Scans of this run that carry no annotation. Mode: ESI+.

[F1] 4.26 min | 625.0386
Ion m/z = 622.0289; 623.0317; 540.0048; 477.9887; 558.0161; 475.9931; 393.9713; 455.9854
Int. = 999; 179; 117; 46; 44; 26; 25; 21

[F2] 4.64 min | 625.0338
Ion m/z = 622.0284; 623.0316; 540.0057; 477.9892; 558.0165; 475.9927; 393.9688
Int. = 999; 172; 119; 45; 40; 25; 24

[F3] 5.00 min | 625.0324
Ion m/z = 622.0292; 623.0320; 540.0059; 477.9889; 558.0163; 393.9699; 475.9942; 455.9872
Int. = 999; 178; 107; 46; 40; 27; 26; 21

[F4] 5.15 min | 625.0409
Ion m/z = 622.0289; 623.0317; 540.0055; 477.9889; 558.0164; 475.9933
Int. = 999; 166; 109; 42; 40; 24

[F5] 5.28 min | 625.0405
Ion m/z = 622.0288; 623.0319; 540.0059; 477.9881; 558.0153; 455.9861; 393.9696; 475.9944
Int. = 999; 179; 105; 41; 40; 21; 21; 21

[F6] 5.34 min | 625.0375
Ion m/z = 622.0291; 623.0317; 540.0054; 477.9891; 558.0171; 475.9933; 393.9711; 455.9864
Int. = 999; 172; 118; 46; 43; 30; 27; 24

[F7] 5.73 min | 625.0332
Ion m/z = 622.0291; 623.0322; 540.0051; 477.9894; 558.0170; 475.9931; 393.9691; 455.9867
Int. = 999; 178; 110; 47; 44; 28; 25; 22

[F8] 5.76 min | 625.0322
Ion m/z = 622.0291; 623.0319; 540.0057; 558.0159; 477.9885; 475.9938; 393.9691
Int. = 999; 171; 113; 40; 40; 22; 20

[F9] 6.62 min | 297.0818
Ion m/z = 283.0295; 266.9987; 225.0416; 265.0194; 281.0523; 267.9977; 284.0316; 285.0280; 227.0226; 248.9832; 266.0192; 282.0494; 131.0009; 268.9985
Int. = 999; 562; 390; 247; 217; 178; 168; 132; 80; 78; 73; 69; 68; 62

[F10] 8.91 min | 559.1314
Ion m/z = 559.1321; 357.0663; 301.2129; 223.0625; 355.0719; 301.0584; 358.0669; 225.0466; 287.0049; 356.0720; 285.0092; 299.0583; 300.0651; 227.0424
Int. = 999; 116; 78; 73; 69; 64; 59; 57; 57; 52; 46; 46; 45; 44

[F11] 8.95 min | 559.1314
Ion m/z = 559.1321; 357.0654; 301.0604; 223.0621; 299.0634; 356.0685; 225.0533; 358.0667; 355.0750; 227.0385; 224.0625; 287.0083; 285.0085; 286.0053; 300.0617; 283.0502; 302.0589; 226.0444; 373.0990; 281.0513; 303.0584; 149.0452; 167.0535; 269.0004; 361.0265; 288.0043; 91.0551; 359.0636
Int. = 999; 100; 66; 66; 53; 47; 37; 37; 35; 34; 33; 33; 27; 27; 22; 20; 18; 17; 16; 12; 11; 11; 11; 10; 10; 8; 7; 7

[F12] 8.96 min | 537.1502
Ion m/z = 355.0688; 285.0075; 223.0632; 299.0612; 225.0419; 356.0707; 300.0629; 371.0992; 357.0674; 224.0644; 286.0110; 266.9963; 287.0070; 281.0503; 226.0426; 297.0841; 73.0474; 301.0566; 167.0544; 207.0289; 359.0295; 372.1003; 358.0702; 303.0197; 373.0886; 149.0432; 91.0603; 227.0346
Int. = 999; 806; 735; 709; 557; 430; 220; 217; 207; 177; 163; 122; 119; 114; 104; 100; 90; 84; 83; 79; 73; 68; 60; 56; 54; 52; 51; 46

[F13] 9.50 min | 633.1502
Ion m/z = 633.1496; 357.0677; 355.0702; 356.0700; 301.0563; 223.0634; 287.0067; 358.0670; 299.0616; 225.0499; 361.0275; 285.0071; 300.0561; 224.0627; 227.0405; 373.0959; 359.0660; 371.0995; 286.0063; 226.0419; 360.0319; 372.1031; 431.0815; 359.0351; 149.0426; 302.0572; 283.0488; 362.0243
Int. = 999; 126; 79; 71; 61; 51; 42; 42; 41; 33; 33; 33; 30; 30; 25; 24; 21; 19; 17; 16; 16; 16; 16; 15; 14; 14; 13; 12

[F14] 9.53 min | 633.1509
Ion m/z = 633.1494; 357.0673; 223.0633; 355.0696; 356.0698; 301.0592; 299.0608; 225.0477; 287.0067; 300.0612; 285.0097; 373.0968; 358.0660; 224.0617; 361.0280; 286.0111; 227.0400; 359.0278; 431.0858; 167.0542; 360.0305; 302.0608; 359.0587; 73.0475; 149.0434; 372.1025; 374.0952; 226.0424
Int. = 999; 179; 96; 85; 83; 83; 61; 56; 50; 50; 44; 41; 41; 38; 34; 31; 26; 24; 22; 21; 20; 19; 18; 15; 15; 15; 15; 14

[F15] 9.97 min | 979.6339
Ion m/z = 979.6348; 306.2788; 597.3273; 282.2783; 575.5030; 257.0244; 639.3393; 341.3062; 383.3162; 307.2802; 598.3303; 576.5054; 599.5046; 308.2920; 577.5178; 600.5108; 283.2790; 640.3372; 181.0726; 207.9995; 304.2640; 384.3178; 405.2968; 109.0988; 137.1314; 603.5260; 263.2361
Int. = 999; 809; 557; 502; 406; 271; 217; 214; 185; 184; 179; 133; 130; 120; 113; 109; 93; 77; 73; 62; 55; 51; 49; 46; 43; 43; 42

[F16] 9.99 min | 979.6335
Ion m/z = 979.6334; 306.2787; 597.3246; 282.2767; 575.5032; 257.0262; 639.3346; 598.3313; 307.2829; 576.5100; 341.3029; 599.5085; 383.3138; 308.2927; 640.3405; 283.2791; 342.3086; 405.2932; 577.5072; 384.3004; 600.5136; 207.9957; 601.5164; 579.3249; 641.3367; 309.2917; 578.5190; 945.4080
Int. = 999; 795; 686; 489; 340; 305; 298; 268; 202; 191; 184; 169; 154; 148; 122; 99; 84; 79; 72; 65; 62; 54; 53; 44; 43; 41; 40; 39

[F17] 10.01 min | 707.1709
Ion m/z = 707.1697; 357.0677; 184.0724; 356.0687; 355.0693; 299.0608; 301.0580; 361.0261; 223.0619; 300.0602; 373.0997; 285.0090; 359.0276; 358.0655; 287.0067; 225.0596; 167.0548; 224.0639; 431.0887; 360.0290; 225.0466; 371.1011; 286.0071; 372.0995; 91.0564; 362.0298; 298.0842; 430.0926
Int. = 999; 101; 77; 76; 74; 55; 54; 54; 52; 34; 33; 33; 31; 31; 30; 27; 26; 25; 25; 24; 23; 22; 18; 16; 15; 14; 13; 13

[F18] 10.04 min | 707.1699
Ion m/z = 707.1696; 184.0723; 357.0685; 355.0693; 356.0696; 361.0263; 301.0605; 285.0112; 359.0258; 223.0604; 299.0620; 431.0877; 300.0610; 360.0282; 225.0531; 358.0675; 287.0076; 286.0108; 565.5192; 167.0524; 373.0952; 372.0978; 362.0284; 224.0636; 371.1007; 149.0457; 281.0501; 432.0825
Int. = 999; 225; 152; 98; 88; 88; 66; 62; 59; 56; 52; 51; 40; 39; 39; 38; 36; 33; 32; 31; 29; 27; 27; 26; 26; 24; 24; 22

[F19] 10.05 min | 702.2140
Ion m/z = 355.0690; 299.0611; 223.0624; 359.0270; 356.0709; 285.0089; 371.1002; 429.0914; 357.0696; 225.0438; 184.0729; 300.0598; 297.0792; 224.0621; 281.0489; 360.0297; 341.0147; 372.1017; 373.0828; 430.0903; 149.0436; 361.0278; 167.0541; 73.0471; 286.0073; 266.9969; 287.0055; 301.0558
Int. = 999; 518; 444; 403; 315; 280; 271; 200; 179; 162; 151; 138; 111; 103; 100; 99; 98; 98; 97; 87; 86; 83; 72; 71; 63; 62; 55; 47

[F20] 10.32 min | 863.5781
Ion m/z = 863.5897; 257.0260; 603.5367; 607.5660; 283.0185; 604.5408; 629.5476; 608.5667; 630.5515; 605.5440; 207.9945; 860.5238; 267.2639; 284.0230; 258.0313; 184.0735; 861.5320; 341.3135; 577.5174; 631.5668; 609.5807
Int. = 999; 922; 658; 499; 370; 244; 240; 235; 120; 110; 105; 104; 97; 93; 84; 70; 58; 53; 50; 50; 38

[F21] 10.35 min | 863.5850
Ion m/z = 863.5868; 257.0257; 603.5338; 607.5662; 629.5513; 283.0176; 604.5392; 608.5710; 630.5531; 95.0847; 860.5402; 605.5385; 258.0287; 577.5179; 578.5214; 609.5768; 267.2730; 341.3065; 284.0264; 265.2481; 629.4985; 599.4998; 215.0147
Int. = 999; 739; 571; 434; 247; 226; 224; 210; 142; 100; 96; 75; 65; 64; 59; 52; 50; 50; 46; 45; 44; 41; 33

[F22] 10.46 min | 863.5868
Ion m/z = 863.5864; 257.0265; 603.5344; 607.5651; 629.5450; 608.5677; 604.5337; 283.0155; 630.5449; 267.2660; 605.5447; 609.5716; 631.5502; 249.2605; 258.0294; 123.1186; 109.0968; 284.0240; 137.1345; 339.2873; 97.0988
Int. = 999; 776; 419; 306; 267; 201; 174; 170; 106; 88; 78; 65; 59; 56; 50; 45; 43; 39; 38; 37; 35

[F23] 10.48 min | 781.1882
Ion m/z = 781.1880; 184.0720; 355.0688; 357.0677; 356.0699; 299.0613; 223.0630; 285.0070; 361.0233; 373.0971; 359.0284; 372.1016; 371.0981; 301.0595; 225.0445; 287.0055; 300.0606; 224.0656; 431.0899; 429.0875; 358.0675; 430.0858; 360.0274; 286.0104; 167.0545; 297.0808; 149.0452; 226.0442
Int. = 999; 234; 172; 149; 118; 88; 70; 70; 63; 53; 48; 45; 41; 39; 39; 38; 37; 36; 35; 31; 31; 28; 27; 25; 24; 23; 23; 19

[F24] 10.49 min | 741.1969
Ion m/z = 299.0611; 359.0278; 239.0941; 415.0366; 167.0547; 149.0439; 300.0620; 225.0405; 281.0512; 355.0684; 360.0284; 603.5347; 341.0161; 301.0600; 344.9733; 429.0859; 285.0079; 361.0256; 416.0361; 356.0682; 221.0841; 147.0627; 503.1023; 430.0890; 604.5399; 226.0433; 168.0544; 240.0932
Int. = 999; 693; 393; 306; 304; 290; 272; 244; 203; 194; 173; 173; 159; 139; 130; 105; 103; 103; 101; 97; 85; 80; 78; 74; 69; 67; 66; 61

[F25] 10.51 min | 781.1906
Ion m/z = 781.1887; 184.0727; 357.0670; 355.0690; 299.0592; 223.0636; 356.0722; 359.0276; 358.0658; 361.0254; 285.0086; 373.0966; 301.0597; 360.0288; 371.1012; 431.0851; 225.0409; 300.0606; 287.0080; 167.0533; 430.0886; 224.0645; 429.0893; 374.1008; 283.0460; 286.0123; 447.1170; 227.0403
Int. = 999; 319; 163; 157; 130; 100; 97; 88; 70; 70; 68; 63; 61; 58; 50; 50; 48; 47; 37; 35; 35; 28; 27; 24; 23; 22; 22; 21

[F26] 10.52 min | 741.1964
Ion m/z = 299.0602; 359.0288; 603.5337; 300.0628; 415.0374; 167.0545; 225.0426; 149.0425; 239.0928; 301.0600; 355.0662; 281.0536; 416.0355; 184.0720; 604.5380; 360.0253; 361.0243; 341.0206; 240.0939; 429.0892; 417.0360; 605.5522; 147.0657; 357.0664; 285.0106; 221.0847; 344.9740; 168.0538
Int. = 999; 582; 457; 321; 302; 291; 280; 257; 239; 211; 207; 195; 160; 158; 151; 147; 131; 111; 104; 103; 93; 91; 90; 87; 79; 72; 60; 57

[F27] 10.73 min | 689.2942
Ion m/z = 521.3823; 522.3852; 377.2678; 355.2851; 523.3856; 327.2521; 349.2323; 127.1111; 619.5272; 155.1433; 686.4396; 195.0820
Int. = 999; 345; 118; 109; 80; 65; 54; 41; 32; 22; 22; 21

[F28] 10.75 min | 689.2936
Ion m/z = 521.3819; 522.3801; 355.2847; 327.2518; 619.5233; 377.2654; 349.2332; 523.3854; 356.2850; 686.4314
Int. = 999; 349; 224; 120; 113; 109; 93; 80; 61; 48

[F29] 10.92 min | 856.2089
Ion m/z = 856.2110; 357.0681; 355.0696; 356.0714; 299.0617; 359.0269; 361.0274; 358.0657; 223.0652; 373.1000; 301.0605; 431.0863; 300.0613; 374.0936; 285.0076; 371.1015; 685.5381; 372.1020; 430.0908; 360.0345; 225.0575; 375.0960; 362.0329; 432.0832; 429.0831; 447.1160; 224.0598; 283.0188
Int. = 999; 353; 246; 184; 126; 120; 112; 108; 106; 106; 103; 99; 95; 73; 73; 72; 68; 67; 63; 47; 41; 39; 38; 37; 36; 36; 34; 32

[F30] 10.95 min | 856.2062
Ion m/z = 856.2101; 357.0679; 355.0690; 356.0692; 359.0291; 299.0602; 358.0667; 431.0895; 685.5392; 371.1053; 361.0262; 373.0944; 285.0119; 372.1008; 223.0631; 360.0311; 300.0613; 287.0070; 432.0936; 301.0581; 686.5488; 225.0453; 149.0435; 167.0551; 302.0604; 447.1231; 341.0166; 430.0865
Int. = 999; 347; 233; 202; 123; 119; 116; 112; 108; 104; 98; 94; 85; 78; 77; 71; 66; 66; 66; 61; 57; 57; 54; 53; 50; 45; 43; 39

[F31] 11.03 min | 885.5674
Ion m/z = 885.5718; 279.0089; 329.2426; 607.5685; 104.9908; 283.0170; 608.5714; 330.2456; 759.5837; 403.2777; 647.5645; 743.5453; 760.5821; 670.5377; 669.5416; 630.5487; 158.9664; 629.5364; 648.5695; 825.5519; 882.7253; 797.5459; 363.2896; 744.5420
Int. = 999; 282; 220; 204; 133; 100; 98; 75; 75; 74; 71; 68; 61; 54; 48; 38; 34; 32; 31; 30; 29; 29; 28; 28

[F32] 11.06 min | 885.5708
Ion m/z = 885.5679; 329.2404; 279.0071; 607.5681; 759.5787; 743.5399; 608.5687; 104.9922; 760.5820; 629.5488; 330.2435; 283.0186; 647.5480; 669.5436; 825.5500; 403.2835; 744.5569; 648.5678; 761.6002; 826.5518; 331.2502; 411.3119; 218.9842; 475.3011; 609.5678
Int. = 999; 385; 256; 225; 118; 102; 91; 75; 67; 62; 60; 57; 52; 43; 41; 41; 36; 34; 33; 28; 28; 26; 25; 25; 24

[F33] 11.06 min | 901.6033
Ion m/z = 901.5996; 607.5638; 557.3268; 341.3041; 558.3373; 437.2885; 899.1147; 497.3028
Int. = 999; 252; 208; 116; 85; 72; 52; 48

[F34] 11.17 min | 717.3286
Ion m/z = 549.4130; 550.4176; 383.3138; 355.2868; 377.2650; 384.3171; 551.4221; 378.2740; 195.0741
Int. = 999; 470; 167; 158; 85; 76; 73; 62; 48

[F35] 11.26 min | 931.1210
Ion m/z = 931.1223; 875.7164; 876.7206
Int. = 999; 82; 56

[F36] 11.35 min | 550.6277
Ion m/z = 550.6296; 383.3200; 298.3466
Int. = 999; 62; 52

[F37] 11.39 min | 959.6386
Ion m/z = 959.6409; 901.7281; 902.7322; 903.7311; 707.4622
Int. = 999; 247; 205; 48; 47

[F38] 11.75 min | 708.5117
Ion m/z = 607.3923; 663.4558; 551.3311; 495.2667; 608.3950; 664.4569; 552.3333; 496.2698; 665.4579; 609.4055; 439.2041; 553.3344
Int. = 999; 956; 901; 723; 458; 444; 385; 190; 112; 105; 97; 77

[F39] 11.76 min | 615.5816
Ion m/z = 615.5801
Int. = 999

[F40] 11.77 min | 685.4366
Ion m/z = 685.4370
Int. = 999

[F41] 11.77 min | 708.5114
Ion m/z = 607.3920; 663.4545; 551.3314; 495.2673; 664.4596; 608.3928; 552.3335; 496.2689; 609.4022; 439.2032; 665.4598; 497.2715; 553.3409; 440.2105; 610.3997; 495.1963; 607.2946
Int. = 999; 928; 883; 670; 402; 392; 363; 268; 101; 99; 86; 71; 53; 35; 28; 25; 22

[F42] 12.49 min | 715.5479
Ion m/z = 647.5591; 648.5615; 649.5671; 90.9762
Int. = 999; 370; 110; 61

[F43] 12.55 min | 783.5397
Ion m/z = 647.5593; 648.5604; 158.9649; 649.5563; 717.6042; 718.5901; 184.0712; 780.5355
Int. = 999; 576; 147; 116; 90; 59; 46; 45

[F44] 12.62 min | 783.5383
Ion m/z = 647.5594; 648.5630; 649.5621; 717.6024; 718.5978; 158.9649
Int. = 999; 546; 106; 62; 48; 33

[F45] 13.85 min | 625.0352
Ion m/z = 622.0292; 623.0319; 540.0062; 477.9898; 558.0176; 475.9934; 393.9699
Int. = 999; 175; 111; 42; 37; 26; 21

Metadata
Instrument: maXis
Sample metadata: run type: blank; method: C18 RP-UHPLC, positive polarity, maXis Impact
Title: GFOP - Food - Plate18 fermentedLQ
Accession: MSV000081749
